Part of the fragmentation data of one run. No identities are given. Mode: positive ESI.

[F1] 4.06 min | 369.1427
[369.1453, 100]
[337.1158, 79]
[338.1190, 15]
[367.2040, 12]
[324.1437, 7]
[290.1713, 6]
[338.3263, 5]
[174.1376, 5]
[300.1092, 5]
[267.1601, 5]
[180.1052, 5]
[129.0708, 5]
[199.0671, 5]
[293.1586, 5]
[367.1743, 5]
[183.1024, 5]
[248.0525, 5]
[298.1478, 5]

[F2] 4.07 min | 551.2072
[375.1776, 100]
[551.2075, 42]
[376.1794, 25]
[454.2923, 13]
[536.2351, 11]
[133.9711, 9]
[198.0867, 8]
[392.2191, 6]
[181.0932, 5]
[191.0962, 5]
[305.0995, 5]
[299.0474, 4]
[364.2110, 4]
[213.1202, 4]
[217.0849, 4]
[391.1075, 4]
[199.0871, 4]
[281.2294, 4]

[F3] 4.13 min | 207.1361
[207.1339, 100]
[147.0317, 15]
[163.0753, 14]
[130.0686, 9]
[150.1044, 9]
[193.1201, 9]
[141.1116, 9]
[149.0602, 8]
[185.0511, 8]
[145.0345, 8]
[150.0668, 8]
[178.1176, 8]
[191.0682, 8]
[149.0197, 7]
[190.0838, 7]
[129.0577, 7]
[147.9839, 6]
[87.0439, 6]

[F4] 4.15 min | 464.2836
[464.2878, 100]
[430.3031, 13]
[276.1285, 12]
[293.1707, 11]
[189.1668, 11]
[134.9985, 10]
[208.0660, 10]
[210.9940, 10]
[107.9658, 10]
[159.1146, 10]
[211.1449, 10]
[396.9427, 10]
[398.2439, 10]
[221.0871, 10]
[313.1523, 10]
[379.1372, 10]
[126.0190, 9]
[173.1304, 9]

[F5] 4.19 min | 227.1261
[227.1270, 100]
[167.1053, 13]
[193.1244, 12]
[159.9879, 10]
[79.0212, 9]
[128.0570, 9]
[148.1187, 9]
[209.1504, 9]
[175.1070, 9]
[163.9440, 8]
[111.9718, 8]
[114.9641, 8]
[115.0761, 8]
[140.9612, 8]
[149.1354, 8]
[211.1360, 7]
[143.9972, 7]
[122.0590, 7]

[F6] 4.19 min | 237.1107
[237.1087, 100]
[113.0916, 10]
[208.1612, 9]
[212.9998, 9]
[179.1158, 8]
[162.1017, 8]
[121.0573, 8]
[152.9726, 7]
[84.0792, 7]
[174.1302, 7]
[217.1664, 7]
[117.0586, 6]
[193.0168, 5]
[97.0022, 5]
[234.2803, 3]

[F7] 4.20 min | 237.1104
[237.1116, 100]
[218.0767, 8]
[123.9889, 7]
[123.0843, 7]
[217.0968, 6]
[219.0865, 6]
[167.0929, 6]
[202.1288, 6]
[121.0647, 6]
[124.9944, 6]
[235.1718, 6]
[147.0785, 5]
[100.9923, 5]
[125.0337, 5]
[194.0997, 5]
[117.0569, 5]
[196.1188, 5]
[199.0390, 5]

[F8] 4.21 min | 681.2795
[299.1404, 100]
[529.2056, 37]
[443.1423, 34]
[429.1566, 32]
[271.1121, 31]
[130.9283, 29]
[317.1174, 24]
[207.1145, 23]
[486.2760, 23]
[118.9711, 21]
[351.0102, 21]
[245.0898, 20]
[412.1653, 20]
[602.3131, 20]
[307.1676, 20]
[272.1456, 19]
[479.2431, 19]
[649.2554, 19]

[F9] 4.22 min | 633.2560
[345.1441, 100]
[633.2590, 40]
[271.1095, 28]
[346.1473, 16]
[347.1354, 14]
[270.1145, 13]
[138.0541, 10]
[266.1169, 9]
[255.1162, 9]
[281.1258, 9]
[240.1038, 8]
[243.1135, 8]
[227.0828, 8]
[616.2234, 8]
[198.0893, 7]
[226.0915, 6]
[239.1164, 6]
[315.1257, 6]

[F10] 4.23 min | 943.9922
[943.9935, 100]
[373.0845, 11]
[803.6461, 11]
[644.0170, 9]
[95.0881, 9]
[210.0718, 8]
[281.1391, 8]
[345.1413, 8]
[484.9754, 8]
[631.1609, 8]
[759.2842, 8]
[249.9346, 8]
[468.1623, 8]
[474.2106, 8]
[566.9532, 8]
[629.3868, 8]
[293.0955, 8]
[309.1301, 8]

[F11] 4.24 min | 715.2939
[369.1404, 100]
[337.1169, 68]
[370.1460, 15]
[338.1199, 11]
[371.1631, 4]
[429.0483, 3]
[367.2044, 3]
[369.0959, 3]
[408.1703, 2]
[317.1210, 2]
[512.7008, 2]

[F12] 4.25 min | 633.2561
[401.3049, 100]
[419.3139, 82]
[402.3096, 28]
[437.3236, 28]
[420.3186, 24]
[299.1431, 19]
[345.1405, 16]
[631.3122, 15]
[577.3406, 15]
[253.1929, 15]
[200.1015, 14]
[315.1350, 14]
[213.1673, 13]
[255.1118, 13]
[346.1515, 13]
[301.1207, 12]
[383.2951, 12]
[133.0981, 11]

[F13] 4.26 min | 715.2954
[369.1397, 100]
[337.1225, 43]
[293.1062, 27]
[213.1405, 21]
[523.1456, 19]
[411.2342, 19]
[417.2195, 18]
[291.0761, 17]
[370.1454, 17]
[506.6712, 17]
[338.1397, 16]
[348.9596, 16]
[321.0849, 16]
[368.1796, 16]
[503.1917, 16]
[359.1237, 15]
[401.9261, 15]
[135.1271, 15]

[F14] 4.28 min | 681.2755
[299.1392, 100]
[429.1638, 60]
[681.2795, 34]
[333.1436, 26]
[268.1173, 18]
[411.1556, 17]
[430.1678, 15]
[315.1303, 11]
[215.0829, 10]
[315.0960, 10]
[629.2251, 10]
[443.1534, 10]
[240.1261, 9]
[243.1128, 9]
[267.1121, 9]
[152.0741, 8]
[647.2382, 8]
[461.1575, 8]

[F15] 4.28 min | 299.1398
[299.1411, 100]
[193.0902, 14]
[225.1024, 14]
[239.1165, 14]
[170.1004, 13]
[116.9858, 12]
[93.0681, 12]
[248.0480, 11]
[271.1428, 11]
[175.1127, 11]
[203.1082, 11]
[168.0748, 9]
[214.0386, 9]
[245.0086, 9]
[263.9506, 9]
[127.0583, 9]
[200.1120, 9]
[210.0854, 9]

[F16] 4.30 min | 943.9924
[943.9899, 100]
[544.2674, 26]
[888.7779, 18]
[192.0348, 17]
[503.2492, 17]
[313.0814, 16]
[269.0900, 15]
[251.1785, 15]
[343.2210, 15]
[764.3391, 14]
[916.8127, 14]
[293.1116, 14]
[813.3840, 13]
[547.2126, 13]
[560.2249, 13]
[670.1572, 13]
[262.8911, 12]
[330.3856, 12]

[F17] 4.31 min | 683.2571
[333.1481, 100]
[461.1602, 67]
[547.2280, 55]
[231.1108, 54]
[187.0867, 54]
[315.0995, 51]
[554.2450, 44]
[629.2335, 41]
[479.1633, 39]
[649.2481, 37]
[530.1942, 36]
[511.2007, 32]
[429.1863, 31]
[188.0965, 31]
[634.2728, 30]
[315.1414, 28]
[317.1270, 27]
[190.0885, 27]

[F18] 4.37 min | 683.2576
[333.1464, 100]
[547.2208, 65]
[630.2289, 60]
[461.1590, 56]
[190.0857, 48]
[271.1071, 43]
[629.2169, 42]
[529.2006, 42]
[665.2422, 38]
[683.2545, 35]
[148.0751, 34]
[511.1981, 33]
[229.0932, 33]
[205.0983, 32]
[647.2312, 30]
[299.1425, 29]
[333.1129, 29]
[188.0733, 24]

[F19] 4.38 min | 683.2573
[333.1477, 100]
[529.2149, 65]
[190.0856, 58]
[683.2491, 53]
[547.2227, 50]
[629.2249, 48]
[530.2158, 44]
[649.2539, 41]
[315.1353, 40]
[461.1588, 38]
[630.2343, 38]
[271.1082, 35]
[511.1978, 35]
[172.0770, 34]
[231.1127, 34]
[315.0955, 33]
[317.1067, 27]
[162.0886, 25]

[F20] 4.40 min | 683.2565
[529.2102, 100]
[315.0996, 96]
[190.0867, 90]
[461.1629, 71]
[629.2301, 68]
[333.1451, 56]
[317.1150, 51]
[172.0778, 47]
[233.0948, 44]
[271.1066, 36]
[299.1032, 36]
[683.2535, 36]
[647.2398, 35]
[511.2039, 34]
[188.0711, 34]
[547.2278, 34]
[547.2038, 33]
[199.0843, 32]

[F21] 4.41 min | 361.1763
[215.1200, 100]
[315.1299, 34]
[361.1725, 34]
[359.2149, 22]
[313.2036, 21]
[187.1251, 18]
[216.1164, 15]
[207.0751, 15]
[331.1348, 15]
[123.0430, 14]
[225.0816, 14]
[261.1597, 13]
[209.0721, 13]
[213.1284, 13]
[192.9882, 12]
[216.1441, 12]
[172.9732, 12]
[125.0809, 11]

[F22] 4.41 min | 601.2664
[601.2745, 100]
[299.1411, 97]
[285.1196, 48]
[599.2551, 34]
[583.2482, 31]
[297.1218, 28]
[538.2709, 25]
[287.1421, 24]
[198.1288, 24]
[313.1298, 22]
[225.1066, 22]
[270.0997, 22]
[255.1130, 22]
[303.1341, 20]
[184.0705, 19]
[332.9938, 19]
[267.1112, 18]
[420.1918, 18]

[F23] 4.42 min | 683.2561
[629.2213, 100]
[315.0970, 65]
[529.2047, 49]
[511.1984, 49]
[333.1441, 46]
[190.0838, 45]
[683.2551, 40]
[461.1516, 35]
[317.1131, 34]
[162.0909, 32]
[530.2208, 27]
[547.2215, 26]
[479.1659, 22]
[390.1734, 21]
[315.1320, 20]
[443.1397, 20]
[299.0984, 20]
[161.0714, 19]

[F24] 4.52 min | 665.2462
[315.1355, 100]
[333.1100, 73]
[315.0978, 31]
[233.0884, 25]
[316.1400, 22]
[188.0684, 13]
[187.0875, 12]
[291.0991, 10]
[334.1116, 10]
[629.2294, 10]
[232.0877, 9]
[269.0983, 9]
[287.1390, 9]
[528.2012, 8]
[530.2133, 7]
[547.2225, 7]
[665.2386, 7]
[444.1388, 7]

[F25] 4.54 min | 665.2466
[333.1087, 100]
[315.0978, 87]
[315.1337, 67]
[233.0911, 35]
[443.1489, 30]
[529.2083, 24]
[188.0695, 24]
[205.0959, 23]
[291.1013, 21]
[316.1344, 18]
[315.0334, 18]
[334.1171, 18]
[162.0761, 17]
[316.1041, 16]
[160.0763, 15]
[299.1403, 15]
[136.0730, 14]
[423.2249, 13]

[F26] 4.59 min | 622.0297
[622.0287, 100]
[325.1167, 12]
[540.0185, 6]
[243.9415, 6]
[455.9918, 6]
[212.9174, 5]
[227.9249, 5]
[415.9768, 5]
[371.2031, 5]
[331.9479, 4]
[295.0747, 4]
[309.9557, 3]
[257.9267, 3]
[275.1257, 3]
[130.0739, 3]
[343.1630, 3]
[252.9167, 3]
[258.1172, 3]

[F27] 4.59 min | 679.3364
[192.1011, 100]
[482.2956, 57]
[464.2824, 34]
[389.1662, 30]
[347.0990, 24]
[465.2811, 21]
[452.2869, 20]
[339.2728, 17]
[343.1683, 16]
[483.2928, 15]
[147.1140, 15]
[192.0715, 15]
[367.1638, 15]
[208.0626, 14]
[126.0230, 14]
[189.1664, 14]
[301.1175, 14]
[301.1449, 14]

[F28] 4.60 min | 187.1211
[187.1224, 100]
[143.9977, 12]
[166.0968, 10]
[173.1178, 10]
[84.0469, 8]
[84.9603, 8]
[115.9636, 8]
[109.1034, 8]
[168.1136, 7]
[128.9870, 7]
[138.0581, 7]
[146.9546, 7]
[147.0811, 7]
[126.0534, 6]
[155.1089, 6]
[100.9905, 6]
[136.9672, 5]
[151.1185, 3]

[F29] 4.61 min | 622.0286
[622.0288, 100]
[618.3651, 11]
[289.9426, 9]
[325.1162, 8]
[619.3641, 7]
[477.9904, 6]
[227.9243, 6]
[393.9763, 6]
[475.9931, 6]
[254.9193, 5]
[371.9680, 5]
[522.5673, 5]
[540.0076, 5]
[541.0186, 4]
[415.9724, 4]
[270.9419, 4]
[245.9356, 4]
[620.3724, 4]

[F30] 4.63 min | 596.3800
[184.0744, 100]
[204.0862, 94]
[104.1062, 32]
[594.3336, 32]
[299.1442, 31]
[222.0926, 23]
[593.3318, 21]
[138.0567, 21]
[564.3054, 20]
[185.0812, 19]
[535.2001, 17]
[205.0992, 17]
[178.1299, 17]
[593.3017, 16]
[256.1219, 15]
[452.2737, 15]
[168.0633, 15]
[313.1253, 14]

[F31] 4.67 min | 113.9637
[113.9639, 100]
[99.9470, 7]
[108.9585, 7]
[90.9479, 5]

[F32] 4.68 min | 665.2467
[315.1350, 100]
[529.2129, 58]
[443.1519, 52]
[315.0964, 52]
[341.1106, 40]
[333.1162, 38]
[205.0997, 27]
[187.0891, 23]
[291.1013, 23]
[461.1541, 22]
[511.1971, 19]
[528.1976, 18]
[530.2095, 17]
[414.2971, 16]
[299.1034, 15]
[425.1369, 15]
[233.0975, 15]
[287.1419, 14]

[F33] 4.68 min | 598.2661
[598.2679, 100]
[287.1378, 40]
[252.1140, 24]
[227.1187, 17]
[299.1395, 16]
[581.2407, 15]
[225.1022, 9]
[210.0924, 8]
[134.0598, 7]
[184.0707, 7]
[272.1139, 6]
[224.1082, 6]
[303.1382, 5]
[270.1134, 5]
[199.1136, 5]
[270.1312, 5]
[271.1097, 5]
[288.1415, 5]

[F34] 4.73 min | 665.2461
[315.1344, 100]
[188.0733, 75]
[529.2119, 72]
[162.0556, 56]
[205.0990, 50]
[241.0963, 42]
[333.1134, 40]
[233.0901, 37]
[631.2365, 34]
[443.1602, 32]
[461.1549, 31]
[250.1043, 29]
[497.2064, 29]
[425.1231, 26]
[211.0672, 25]
[157.0709, 24]
[148.1182, 24]
[440.2381, 24]

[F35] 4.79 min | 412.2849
[412.2903, 100]
[107.0861, 17]
[337.2574, 17]
[227.1779, 16]
[330.2101, 15]
[159.1147, 14]
[187.1517, 13]
[241.1895, 12]
[199.1510, 11]
[215.1756, 11]
[172.0889, 10]
[257.1812, 9]
[338.2556, 9]
[201.1622, 8]
[160.1214, 7]
[358.2396, 7]
[211.1487, 7]
[223.1464, 7]

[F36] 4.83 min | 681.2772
[299.1391, 100]
[429.1639, 82]
[681.2802, 39]
[300.1467, 31]
[430.1654, 22]
[152.0709, 18]
[285.1192, 17]
[226.1108, 17]
[227.1189, 14]
[531.2272, 12]
[224.0934, 12]
[590.1931, 10]
[676.5692, 10]
[411.1670, 10]
[356.1197, 9]
[631.2382, 9]
[369.1446, 9]
[482.1962, 9]

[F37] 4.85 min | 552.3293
[552.3340, 100]
[184.0743, 68]
[454.2896, 48]
[455.2904, 40]
[357.2915, 20]
[534.3317, 18]
[452.2357, 17]
[526.9861, 15]
[454.2454, 13]
[195.1402, 13]
[87.0999, 12]
[131.0837, 12]
[469.1765, 12]
[149.1345, 11]
[283.2436, 11]
[338.1986, 11]
[102.9404, 11]
[185.0767, 11]

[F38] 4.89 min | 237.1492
[237.1507, 100]
[135.0818, 61]
[181.0919, 31]
[178.1251, 29]
[182.0928, 19]
[109.1032, 18]
[159.1181, 17]
[135.9665, 16]
[87.0434, 15]
[193.1653, 14]
[125.0567, 14]
[137.0276, 13]
[229.9950, 11]
[219.1042, 10]
[221.1156, 5]

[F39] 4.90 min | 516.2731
[162.1132, 100]
[516.2708, 32]
[163.1148, 12]
[362.1759, 10]
[316.1209, 9]
[181.1221, 9]
[138.1313, 8]
[147.1147, 7]
[291.1761, 7]
[357.0167, 7]
[414.1152, 7]
[316.2561, 7]
[399.3086, 7]
[103.0422, 7]
[331.2714, 7]
[301.1362, 6]
[513.2051, 6]
[308.8533, 6]

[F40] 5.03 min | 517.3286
[464.2866, 100]
[465.2824, 41]
[482.2973, 30]
[466.2872, 28]
[486.2752, 25]
[483.2948, 18]
[109.1011, 17]
[148.0034, 16]
[203.1787, 14]
[504.2604, 13]
[184.0728, 13]
[382.2098, 13]
[213.1653, 12]
[303.2365, 12]
[175.1454, 12]
[144.1030, 11]
[208.0589, 11]
[375.2486, 11]

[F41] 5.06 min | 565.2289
[341.1133, 100]
[359.1213, 76]
[529.2115, 50]
[207.1146, 34]
[565.2324, 31]
[511.2087, 28]
[530.2163, 28]
[285.1235, 25]
[215.0816, 25]
[162.0936, 24]
[313.1199, 22]
[548.2032, 22]
[547.2286, 22]
[230.1021, 21]
[429.1914, 18]
[257.0928, 17]
[342.1190, 17]
[148.0762, 14]

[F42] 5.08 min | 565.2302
[341.1158, 100]
[359.1267, 97]
[529.2061, 84]
[565.2271, 74]
[313.1161, 54]
[511.1968, 47]
[229.0944, 40]
[547.2211, 38]
[530.2048, 36]
[467.2095, 33]
[207.1130, 32]
[361.1431, 30]
[227.1174, 28]
[189.1020, 27]
[360.1278, 27]
[257.0931, 25]
[249.1029, 23]
[548.2153, 22]

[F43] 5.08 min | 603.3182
[603.3227, 100]
[479.2417, 71]
[478.2343, 65]
[333.1838, 37]
[447.2159, 33]
[480.2482, 28]
[346.1889, 26]
[427.3202, 17]
[347.1972, 16]
[299.1401, 12]
[544.2665, 11]
[148.0059, 9]
[428.3214, 9]
[504.2715, 9]
[448.2182, 9]
[331.1691, 9]
[406.2120, 9]
[332.1768, 8]

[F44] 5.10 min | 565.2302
[359.1280, 100]
[207.1131, 61]
[341.1151, 54]
[529.2065, 49]
[313.1169, 49]
[360.1308, 40]
[530.2111, 39]
[511.1967, 36]
[257.0901, 29]
[229.0978, 28]
[172.0756, 26]
[547.2248, 25]
[565.2257, 24]
[190.0865, 24]
[548.2133, 24]
[231.1163, 23]
[342.1193, 20]
[164.0949, 19]

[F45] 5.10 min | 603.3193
[603.3216, 100]
[478.2299, 96]
[346.1916, 78]
[479.2369, 59]
[447.2133, 35]
[406.2117, 28]
[584.3417, 27]
[333.1825, 27]
[420.2329, 23]
[299.1402, 22]
[130.0480, 22]
[504.2725, 20]
[544.2726, 19]
[334.1871, 19]
[448.2223, 19]
[427.3168, 18]
[486.2635, 18]
[419.2183, 17]

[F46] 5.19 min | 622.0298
[622.0270, 100]
[540.0037, 14]
[245.9319, 11]
[317.1883, 6]
[316.9389, 6]
[246.9202, 6]
[425.3365, 6]
[558.0237, 6]
[270.9172, 6]
[229.9132, 5]
[610.9673, 5]
[579.3232, 5]
[104.1070, 5]
[162.9718, 4]
[307.9559, 4]
[331.9581, 4]
[184.0714, 4]
[477.9869, 4]

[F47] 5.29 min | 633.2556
[633.2479, 100]
[299.1404, 45]
[299.1125, 18]
[225.0993, 13]
[229.0979, 13]
[227.0799, 12]
[631.2355, 12]
[190.0845, 12]
[441.2853, 12]
[271.1087, 11]
[167.1689, 10]
[183.0851, 10]
[240.1204, 10]
[628.0910, 10]
[174.0598, 9]
[220.0813, 9]
[255.1167, 9]
[196.1069, 9]

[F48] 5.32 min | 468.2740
[468.2745, 100]
[296.2594, 20]
[450.2599, 16]
[314.2709, 15]
[278.2479, 14]
[407.2224, 11]
[198.0560, 10]
[297.2605, 7]
[218.2001, 7]
[425.2395, 7]
[135.0008, 6]
[465.2530, 6]
[245.0766, 6]
[104.1006, 6]
[373.0333, 6]
[176.0552, 5]
[466.3221, 5]
[111.1154, 5]

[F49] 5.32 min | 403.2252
[403.2245, 100]
[162.0266, 34]
[300.2079, 24]
[171.1149, 22]
[207.1714, 19]
[97.1032, 18]
[320.1329, 18]
[165.1725, 17]
[189.1295, 15]
[311.0701, 15]
[173.0266, 15]
[181.0847, 15]
[121.0817, 14]
[125.1307, 14]
[273.1861, 14]
[112.9913, 14]
[151.0365, 14]
[344.8842, 14]

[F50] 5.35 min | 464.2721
[464.2771, 100]
[165.1613, 30]
[286.2742, 29]
[447.2688, 23]
[215.1790, 22]
[109.1017, 21]
[171.1136, 20]
[315.1460, 19]
[149.1361, 19]
[446.2587, 18]
[268.2618, 17]
[314.1361, 16]
[343.1911, 16]
[285.1782, 16]
[159.0323, 15]
[241.0034, 14]
[115.0583, 14]
[119.0862, 14]

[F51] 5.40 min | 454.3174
[454.3200, 100]
[107.0855, 16]
[381.3255, 11]
[235.1757, 10]
[299.2607, 10]
[300.1363, 10]
[85.0282, 10]
[110.1096, 9]
[155.1389, 9]
[328.1050, 9]
[419.0489, 9]
[338.1170, 8]
[133.0847, 8]
[281.1021, 8]
[370.1277, 8]
[142.0217, 8]
[435.1673, 8]
[299.2299, 8]

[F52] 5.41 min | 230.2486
[230.2498, 100]
[212.2357, 12]
[162.9697, 7]
[80.9484, 7]
[193.0840, 7]
[149.0907, 6]
[176.1586, 6]
[177.0440, 6]
[156.0652, 5]
[153.0943, 4]

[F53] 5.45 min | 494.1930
[494.1954, 100]
[476.1848, 50]
[330.1648, 28]
[208.0997, 18]
[451.2056, 14]
[297.1226, 14]
[477.1922, 14]
[239.1220, 14]
[374.1469, 12]
[251.1167, 12]
[222.0787, 11]
[458.1853, 11]
[234.2040, 11]
[175.0954, 10]
[147.1108, 9]
[402.1597, 9]
[290.1284, 9]
[335.2587, 9]

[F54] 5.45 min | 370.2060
[370.2026, 100]
[317.1468, 22]
[268.1617, 20]
[315.1197, 20]
[136.0842, 18]
[148.0643, 18]
[344.1479, 18]
[116.0717, 18]
[137.0601, 17]
[174.1344, 17]
[176.1608, 17]
[332.1805, 17]
[338.0847, 17]
[123.1153, 16]
[189.1631, 16]
[243.1110, 16]
[134.0249, 16]
[151.0251, 15]

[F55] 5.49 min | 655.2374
[655.2339, 100]
[357.1035, 86]
[451.1462, 70]
[450.1461, 56]
[452.1503, 44]
[349.1148, 30]
[433.1343, 25]
[300.1396, 23]
[405.1413, 23]
[240.1174, 21]
[506.7078, 19]
[199.1241, 18]
[278.1355, 18]
[519.2197, 17]
[321.1240, 17]
[478.2885, 17]
[588.2320, 17]
[613.2275, 17]

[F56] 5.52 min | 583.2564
[583.2554, 100]
[297.1221, 98]
[184.0737, 52]
[298.1247, 32]
[566.3203, 27]
[166.0643, 22]
[141.0142, 18]
[124.9981, 15]
[237.1059, 14]
[558.3103, 13]
[185.0761, 12]
[240.1062, 11]
[402.1856, 11]
[211.1474, 11]
[317.1835, 10]
[313.1565, 10]
[288.1259, 10]
[567.3307, 10]

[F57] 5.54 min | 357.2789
[357.2758, 100]
[321.2528, 16]
[201.1646, 14]
[123.0767, 13]
[299.1504, 12]
[355.2562, 11]
[187.1490, 11]
[171.0815, 11]
[247.1683, 11]
[81.0714, 11]
[146.0598, 10]
[195.1415, 10]
[280.2049, 10]
[215.1753, 10]
[207.1452, 10]
[209.0914, 10]
[254.2059, 10]
[231.1226, 9]

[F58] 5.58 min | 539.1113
[184.0742, 100]
[539.1115, 78]
[518.3220, 76]
[519.3284, 22]
[104.1078, 13]
[482.0956, 8]
[422.0931, 6]
[480.1078, 5]
[167.0744, 5]
[394.0874, 5]
[537.3369, 5]
[489.2794, 5]
[452.0608, 5]
[124.9978, 5]
[412.6629, 4]
[351.0540, 4]
[258.1100, 4]
[380.0697, 4]

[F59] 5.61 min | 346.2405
[94.0325, 100]
[77.0054, 29]
[346.2358, 22]
[326.1836, 16]
[184.0767, 8]
[344.2679, 7]
[115.0535, 7]
[189.0540, 7]
[315.1402, 7]
[289.1085, 7]
[235.0930, 6]
[96.0144, 6]
[217.1334, 6]
[272.1608, 6]
[293.1243, 6]
[315.2043, 6]
[190.0239, 6]
[265.1494, 6]

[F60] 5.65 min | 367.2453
[367.2491, 100]
[351.2037, 8]
[159.1177, 8]
[177.1346, 8]
[153.0875, 8]
[238.1138, 8]
[249.0789, 7]
[310.1244, 7]
[347.8785, 7]
[150.1035, 7]
[327.6766, 7]
[328.6786, 6]
[163.0770, 6]
[173.0873, 6]
[253.9707, 6]
[240.0898, 6]
[264.8787, 6]
[305.2482, 6]

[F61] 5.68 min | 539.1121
[539.1136, 100]
[518.3267, 18]
[184.0727, 15]
[450.0904, 12]
[507.4943, 11]
[422.0814, 11]
[104.1081, 10]
[480.0943, 9]
[358.1595, 8]
[420.0779, 8]
[437.0891, 8]
[315.0564, 7]
[330.1563, 7]
[536.3275, 6]
[251.1295, 6]
[537.0822, 6]
[537.3039, 6]
[451.0966, 6]

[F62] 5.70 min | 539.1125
[539.1107, 100]
[209.1180, 35]
[251.1312, 32]
[421.0840, 12]
[104.1053, 10]
[358.1567, 8]
[450.0869, 8]
[422.1014, 8]
[210.1193, 7]
[480.1018, 7]
[184.0752, 7]
[520.3398, 6]
[537.0973, 6]
[446.1752, 6]
[518.3240, 6]
[252.1291, 6]
[367.0868, 5]
[237.1021, 5]

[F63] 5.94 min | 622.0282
[622.0336, 100]
[292.9241, 11]
[540.0089, 10]
[269.9401, 8]
[246.9284, 7]
[248.9814, 7]
[604.0142, 6]
[393.9742, 6]
[289.9533, 5]
[309.9565, 5]
[229.9231, 5]
[252.9392, 5]
[333.9413, 5]
[129.0688, 4]
[471.2621, 4]
[415.9764, 4]
[475.9959, 4]
[531.1501, 4]

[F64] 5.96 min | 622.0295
[622.0281, 100]
[540.0021, 11]
[267.9376, 7]
[289.9428, 6]
[331.9543, 5]
[558.0248, 5]
[477.9862, 5]
[346.1867, 4]
[349.9678, 4]
[371.9639, 4]
[228.0856, 4]
[250.9126, 4]
[139.9895, 4]
[619.1898, 4]
[195.9733, 3]
[524.2979, 3]
[163.0756, 3]
[373.9686, 3]

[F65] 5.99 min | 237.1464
[237.1460, 100]
[175.1510, 15]
[149.0139, 14]
[218.9697, 13]
[85.0731, 11]
[163.1511, 11]
[171.0163, 11]
[172.9762, 11]
[151.0690, 10]
[97.0270, 10]
[187.1140, 10]
[197.0951, 9]
[195.1374, 9]
[215.0525, 8]
[167.1089, 7]
[109.1015, 7]

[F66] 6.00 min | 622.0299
[622.0309, 100]
[271.2096, 11]
[245.9391, 10]
[540.0114, 7]
[159.1175, 5]
[228.9102, 5]
[269.9388, 4]
[333.9501, 4]
[287.2068, 4]
[397.3165, 4]
[229.9178, 4]
[238.9899, 4]
[457.9917, 4]
[304.2203, 3]
[444.5066, 3]
[352.9540, 3]
[427.2827, 3]
[527.2745, 3]

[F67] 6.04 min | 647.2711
[647.2715, 100]
[299.1401, 48]
[313.1561, 12]
[225.1024, 10]
[300.1443, 8]
[441.1650, 7]
[301.1540, 7]
[301.1196, 7]
[239.1171, 6]
[255.1129, 5]
[413.1728, 5]
[211.0885, 5]
[314.1594, 4]
[298.1295, 4]
[443.1818, 4]
[207.1104, 4]
[227.1119, 4]
[253.1339, 4]

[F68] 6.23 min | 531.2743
[119.0854, 100]
[133.0656, 15]
[531.2765, 10]
[120.0900, 9]
[263.1272, 7]
[135.0801, 5]
[118.0861, 5]
[397.2029, 4]
[111.0445, 2]
[398.2064, 2]
[264.1324, 2]

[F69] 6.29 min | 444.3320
[444.3316, 100]
[223.2157, 8]
[85.0273, 8]
[287.2228, 8]
[269.1738, 8]
[324.9827, 7]
[81.0719, 7]
[187.1505, 6]
[131.0856, 6]
[314.9499, 6]
[306.0547, 6]
[355.2891, 6]
[123.0232, 6]
[145.1025, 6]
[201.1551, 6]
[259.0460, 6]
[109.1003, 5]
[205.1985, 5]

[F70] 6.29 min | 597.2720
[597.2746, 100]
[311.1408, 70]
[297.1240, 37]
[209.1095, 26]
[269.1232, 18]
[299.1415, 16]
[239.1185, 14]
[251.1136, 14]
[238.1135, 13]
[298.1287, 12]
[237.1024, 12]
[400.1620, 11]
[509.2227, 11]
[538.2490, 10]
[194.1150, 10]
[338.2551, 10]
[475.2065, 10]
[146.0969, 10]

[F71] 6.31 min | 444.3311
[444.3337, 100]
[287.2237, 40]
[119.0832, 26]
[335.1937, 24]
[421.4634, 23]
[265.1003, 21]
[180.0787, 21]
[424.2173, 21]
[325.1899, 19]
[406.2402, 19]
[94.0740, 18]
[320.1171, 18]
[183.1159, 17]
[425.3315, 17]
[140.0777, 17]
[141.1293, 17]
[271.2026, 17]
[279.0890, 17]

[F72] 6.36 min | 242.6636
[134.1069, 100]
[97.1009, 87]
[127.0334, 81]
[241.1443, 73]
[230.0962, 71]
[186.1024, 57]
[111.1193, 52]
[134.9337, 39]
[171.0259, 39]
[183.1490, 36]
[81.0714, 34]
[121.0998, 34]
[129.0180, 34]
[189.1045, 34]
[85.0239, 33]
[210.1717, 33]
[153.0163, 32]
[84.9600, 31]

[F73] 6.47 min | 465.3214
[184.0734, 100]
[104.1071, 42]
[125.0006, 13]
[450.2986, 9]
[185.0773, 5]
[429.2958, 5]
[285.2430, 5]
[86.0954, 4]
[271.2094, 4]
[258.1094, 2]

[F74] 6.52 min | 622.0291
[622.0298, 100]
[540.0086, 11]
[337.1049, 7]
[228.9118, 6]
[539.9650, 5]
[475.9870, 5]
[269.9344, 4]
[467.1590, 4]
[227.9217, 4]
[417.0062, 4]
[311.9486, 3]
[277.1492, 3]
[203.9666, 3]
[377.1545, 3]
[149.1286, 3]
[165.0991, 3]
[229.9214, 3]
[549.3145, 3]

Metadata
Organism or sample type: Homo sapiens
Mass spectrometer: maXis 4G
Preparation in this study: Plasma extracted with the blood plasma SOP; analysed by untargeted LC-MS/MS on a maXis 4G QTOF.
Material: blood plasma
Clinical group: healthy
Project: Nobel twin study blood plasma
Repository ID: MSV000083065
